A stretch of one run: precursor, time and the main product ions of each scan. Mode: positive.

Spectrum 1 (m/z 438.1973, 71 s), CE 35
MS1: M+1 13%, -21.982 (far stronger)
strong (>30%): 438.199
medium (5-30%): 89.060 239.150
weak (<5%): 99.113 103.076 128.115 149.974 149.996 150.006 150.017 252.165 319.379

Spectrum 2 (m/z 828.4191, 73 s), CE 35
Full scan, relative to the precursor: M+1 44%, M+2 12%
strong (>30%): 414.217
weak (<5%): 225.932

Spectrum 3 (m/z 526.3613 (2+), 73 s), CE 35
strong (>30%): 102.092 526.365
medium (5-30%): 81.070 84.081 123.117 202.108 354.310 375.769
weak (<5%): 89.060 128.108 133.086 284.187 453.171 467.351

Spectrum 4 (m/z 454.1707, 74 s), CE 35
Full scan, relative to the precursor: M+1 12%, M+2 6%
strong (>30%): 454.173
medium (5-30%): 453.169

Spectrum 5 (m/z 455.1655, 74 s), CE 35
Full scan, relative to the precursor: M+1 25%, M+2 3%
strong (>30%): 455.170
weak (<5%): 65.082 77.081 77.974 87.983 102.092 120.109 147.065 150.171 159.074 199.836 283.228 295.365 365.899

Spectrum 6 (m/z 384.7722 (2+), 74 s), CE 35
strong (>30%): 102.092 384.774
medium (5-30%): 81.070 84.081 123.117 202.108 284.187 585.377 586.380
weak (<5%): 62.060 103.095 128.108 145.050 234.179

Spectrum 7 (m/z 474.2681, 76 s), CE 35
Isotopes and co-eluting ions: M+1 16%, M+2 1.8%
strong (>30%): 59.061
medium (5-30%): 60.064
weak (<5%): 60.058

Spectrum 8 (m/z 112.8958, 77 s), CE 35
strong (>30%): 50.246 50.698 51.554 59.067 80.396 96.227 96.778 105.678 112.896

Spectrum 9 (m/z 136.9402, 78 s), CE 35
strong (>30%): 62.090 67.054 81.070 127.962

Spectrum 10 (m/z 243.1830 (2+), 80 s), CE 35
strong (>30%): 102.092 243.184 302.197
medium (5-30%): 62.060 81.070 84.081 123.117 424.308
weak (<5%): 85.065 95.086 103.095 128.108 193.139 303.201

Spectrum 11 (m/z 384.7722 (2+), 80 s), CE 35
strong (>30%): 59.061 102.092 114.092 384.774
medium (5-30%): 81.070 82.279 82.483 83.111 84.081 108.929 124.947 172.170 208.294 282.244

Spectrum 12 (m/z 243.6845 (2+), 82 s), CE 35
strong (>30%): 102.092 302.197
medium (5-30%): 62.060 81.070 84.081 103.095 123.117 243.686 303.201 424.308
weak (<5%): 85.065 95.086 124.121 128.108

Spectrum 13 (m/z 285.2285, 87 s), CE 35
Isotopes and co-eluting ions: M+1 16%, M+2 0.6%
strong (>30%): 59.061

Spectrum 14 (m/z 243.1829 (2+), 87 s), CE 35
strong (>30%): 102.092 243.184 302.197
medium (5-30%): 62.060 81.070 84.081 123.117 424.306
weak (<5%): 58.065 85.065 95.086 103.095 128.107 303.201

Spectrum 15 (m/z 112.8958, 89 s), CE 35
strong (>30%): 86.011 103.078 112.896

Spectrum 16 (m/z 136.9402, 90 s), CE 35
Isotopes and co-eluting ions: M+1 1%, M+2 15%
strong (>30%): 60.974 81.070 90.936

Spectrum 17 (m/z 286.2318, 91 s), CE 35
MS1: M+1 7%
strong (>30%): 59.061
medium (5-30%): 60.058 60.064 112.896
weak (<5%): 59.906 65.058 108.908 114.092 114.893 135.080 136.038 171.954

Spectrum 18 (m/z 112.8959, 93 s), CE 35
strong (>30%): 112.896
medium (5-30%): 64.991 72.036 84.044

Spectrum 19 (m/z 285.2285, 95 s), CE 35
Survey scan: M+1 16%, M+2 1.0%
strong (>30%): 59.061

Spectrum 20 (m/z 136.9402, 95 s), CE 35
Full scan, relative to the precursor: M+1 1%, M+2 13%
strong (>30%): 57.895 66.022 81.070

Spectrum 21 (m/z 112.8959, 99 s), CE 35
strong (>30%): 112.896
medium (5-30%): 64.059 68.906

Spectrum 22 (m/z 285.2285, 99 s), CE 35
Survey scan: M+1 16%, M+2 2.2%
strong (>30%): 59.061
weak (<5%): 227.175

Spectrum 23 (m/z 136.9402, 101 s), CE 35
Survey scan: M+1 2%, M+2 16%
strong (>30%): 50.948 81.070 85.000 102.968 119.036

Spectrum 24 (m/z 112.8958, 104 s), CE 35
strong (>30%): 51.917 74.725 83.365 96.594 112.896

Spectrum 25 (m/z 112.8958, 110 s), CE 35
strong (>30%): 66.933 91.076 112.896

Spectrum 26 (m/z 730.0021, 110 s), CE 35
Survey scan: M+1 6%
strong (>30%): 91.967 108.993 197.973 303.980 305.978 356.984 358.981
medium (5-30%): 110.990 126.020 199.971 250.977 252.973
weak (<5%): 93.964 540.305

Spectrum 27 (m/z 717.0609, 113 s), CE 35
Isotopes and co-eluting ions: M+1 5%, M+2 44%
strong (>30%): 88.064 179.041 181.038 285.048 287.045 289.042 340.049
medium (5-30%): 71.037 90.061 177.044 232.045 283.051 338.052 342.046

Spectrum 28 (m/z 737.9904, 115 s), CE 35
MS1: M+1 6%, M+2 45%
strong (>30%): 91.967 93.964 108.993 110.991 199.971 201.968 305.978 307.975 309.972 360.978 362.975
medium (5-30%): 197.974 254.971 358.981

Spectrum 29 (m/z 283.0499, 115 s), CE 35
strong (>30%): 58.055 68.001 80.073 187.914

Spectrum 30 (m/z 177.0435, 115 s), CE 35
strong (>30%): 54.909 128.071 131.957 158.082

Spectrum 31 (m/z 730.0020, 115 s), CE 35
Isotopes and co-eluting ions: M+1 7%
strong (>30%): 91.967 108.993 197.974 303.980 305.978 356.984 358.981
medium (5-30%): 110.990 126.020 199.970 250.977 252.974
weak (<5%): 55.990 109.977

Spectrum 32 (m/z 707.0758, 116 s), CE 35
strong (>30%): 177.044 283.051 336.055
medium (5-30%): 71.038 88.064 230.048 389.058
weak (<5%): 105.091 124.041 194.071

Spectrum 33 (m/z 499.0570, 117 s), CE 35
strong (>30%): 88.064 177.044 179.041
medium (5-30%): 71.037 90.061 149.989 149.998 181.038 243.286 279.336 285.046 287.045 292.342 370.176

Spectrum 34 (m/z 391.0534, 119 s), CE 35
strong (>30%): 88.064 107.909 149.024 149.981 149.997 175.808 219.208

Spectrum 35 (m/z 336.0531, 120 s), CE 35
strong (>30%): 57.070 59.049 71.086 85.102 88.064 103.076 112.896 114.894 147.189 236.890 246.962 256.943

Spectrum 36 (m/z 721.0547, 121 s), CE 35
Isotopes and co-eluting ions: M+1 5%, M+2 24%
strong (>30%): 88.064 90.061 179.041 181.038 287.045 289.042 291.039 342.046
medium (5-30%): 73.034 177.044 183.036 285.049 340.049 344.043

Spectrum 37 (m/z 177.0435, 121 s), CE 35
strong (>30%): 51.375 56.926 66.756 69.243 72.937 75.672 77.338 78.592 82.572 97.273 124.731 142.272 158.082 161.758

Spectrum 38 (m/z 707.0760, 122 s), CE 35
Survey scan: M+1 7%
strong (>30%): 177.044 283.051 336.055
medium (5-30%): 71.037 88.064 230.048 389.057
weak (<5%): 105.090 194.071

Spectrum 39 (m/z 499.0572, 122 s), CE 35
strong (>30%): 71.037 88.064 177.044 179.041
medium (5-30%): 55.052 67.981 90.061 104.916 105.090 181.039 276.781 285.048 494.167

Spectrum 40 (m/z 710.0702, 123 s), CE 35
strong (>30%): 88.064 177.044 179.041 283.051 285.048 336.054 338.052
medium (5-30%): 71.038 230.048 284.047 287.046 337.052 340.048 391.054

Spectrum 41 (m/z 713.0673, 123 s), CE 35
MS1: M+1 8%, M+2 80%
strong (>30%): 177.044 179.041 338.052
medium (5-30%): 181.038 283.051 285.048 287.045 336.055 340.049
weak (<5%): 289.042 342.046

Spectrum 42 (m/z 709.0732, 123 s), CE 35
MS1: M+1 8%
strong (>30%): 88.064 177.044 283.051 285.048 336.055 338.052
medium (5-30%): 71.038 179.041 230.048
weak (<5%): 105.091 194.071 232.045 389.058 391.055

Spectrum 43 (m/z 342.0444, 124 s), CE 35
strong (>30%): 50.728 62.652 65.920 83.533 86.770 173.533

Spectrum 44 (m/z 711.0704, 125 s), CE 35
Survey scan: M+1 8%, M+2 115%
strong (>30%): 177.044 179.041 338.052
medium (5-30%): 181.038 283.051 285.048 287.045 336.055 340.049

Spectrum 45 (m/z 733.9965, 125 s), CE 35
strong (>30%): 91.967 108.993 110.991 197.974 199.971 305.978 307.975 358.981 360.978
medium (5-30%): 93.964 250.977 252.974 303.980 356.984

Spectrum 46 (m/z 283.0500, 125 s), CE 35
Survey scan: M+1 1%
strong (>30%): 51.057 51.329 67.570 79.278 86.353 89.559 92.613 159.526 166.778 217.121 262.338

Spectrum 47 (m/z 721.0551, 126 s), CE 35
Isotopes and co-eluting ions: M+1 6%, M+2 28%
strong (>30%): 90.061 179.041 181.038 287.045 289.042 291.039 344.042
medium (5-30%): 71.037 88.064 177.044 183.035 285.048 340.049 342.046

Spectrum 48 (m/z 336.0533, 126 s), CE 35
strong (>30%): 59.049 63.095 68.092 71.037 71.086 85.102 103.076 108.855 112.896

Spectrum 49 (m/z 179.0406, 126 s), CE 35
strong (>30%): 55.199 61.236 61.696 67.455 69.783 82.208 83.239 87.798 96.379 111.793 126.008 155.790 156.183 173.548

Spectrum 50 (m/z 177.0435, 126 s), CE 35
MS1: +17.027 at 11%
strong (>30%): 50.174 60.433 61.286 72.143 84.767 86.978 87.770 89.513 100.804

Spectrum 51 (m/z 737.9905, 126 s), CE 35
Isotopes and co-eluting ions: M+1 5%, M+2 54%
strong (>30%): 91.967 93.964 108.993 110.991 199.971 201.968 305.978 307.975 309.972 360.978 362.975
medium (5-30%): 197.974 252.974 358.981

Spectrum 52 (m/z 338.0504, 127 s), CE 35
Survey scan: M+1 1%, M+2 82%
strong (>30%): 71.037 79.006 88.064 90.061 92.939 114.893 179.042 274.262
medium (5-30%): 53.054 167.933

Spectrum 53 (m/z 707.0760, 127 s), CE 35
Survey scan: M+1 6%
strong (>30%): 177.044 283.051 336.055
medium (5-30%): 71.037 88.064 230.048
weak (<5%): 105.091 124.041 194.071 389.058

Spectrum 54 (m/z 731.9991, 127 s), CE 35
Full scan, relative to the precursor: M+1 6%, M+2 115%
strong (>30%): 91.967 108.993 197.974 199.971 303.980 305.978 356.984 358.981
medium (5-30%): 110.991 126.020 250.977 252.974 307.975 360.978

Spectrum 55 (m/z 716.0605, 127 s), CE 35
strong (>30%): 88.064 177.044 179.041 181.038 285.048 287.045 289.042 340.049
medium (5-30%): 90.061 283.051 286.044 288.041 338.052 342.046

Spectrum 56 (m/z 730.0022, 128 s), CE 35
strong (>30%): 91.967 108.993 197.974 303.980 305.977 356.984 358.981
medium (5-30%): 93.964 110.991 126.020 199.971 250.977 252.974
weak (<5%): 109.978

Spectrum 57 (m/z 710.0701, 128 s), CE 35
strong (>30%): 88.064 177.044 179.041 283.051 285.048 336.055 338.052
medium (5-30%): 71.037 230.048 284.047 286.045 287.046 337.052 391.054

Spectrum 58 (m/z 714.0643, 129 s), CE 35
strong (>30%): 88.064 177.044 179.041 283.051 285.048 287.045 338.052 340.049
medium (5-30%): 71.037 90.061 181.038 286.044 289.042 339.049

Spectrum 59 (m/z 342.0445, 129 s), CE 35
strong (>30%): 52.792 60.524 68.774 77.528 126.678 173.548 266.564 297.743
medium (5-30%): 104.711

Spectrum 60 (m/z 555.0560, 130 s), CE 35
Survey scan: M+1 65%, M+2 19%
strong (>30%): 88.064 90.061 177.044 179.041 181.038 285.049 287.045 289.042 340.049 342.046
medium (5-30%): 71.037 338.051 344.044 395.049

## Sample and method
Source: Vibrio cholerae
Mass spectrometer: Thermo Fusion Orbitrap
Study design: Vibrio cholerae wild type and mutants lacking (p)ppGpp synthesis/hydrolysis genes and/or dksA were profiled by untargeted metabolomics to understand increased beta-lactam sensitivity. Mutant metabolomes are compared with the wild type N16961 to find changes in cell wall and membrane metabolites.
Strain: N16961 background
Material: bacterial cells
Method: hilic pos
This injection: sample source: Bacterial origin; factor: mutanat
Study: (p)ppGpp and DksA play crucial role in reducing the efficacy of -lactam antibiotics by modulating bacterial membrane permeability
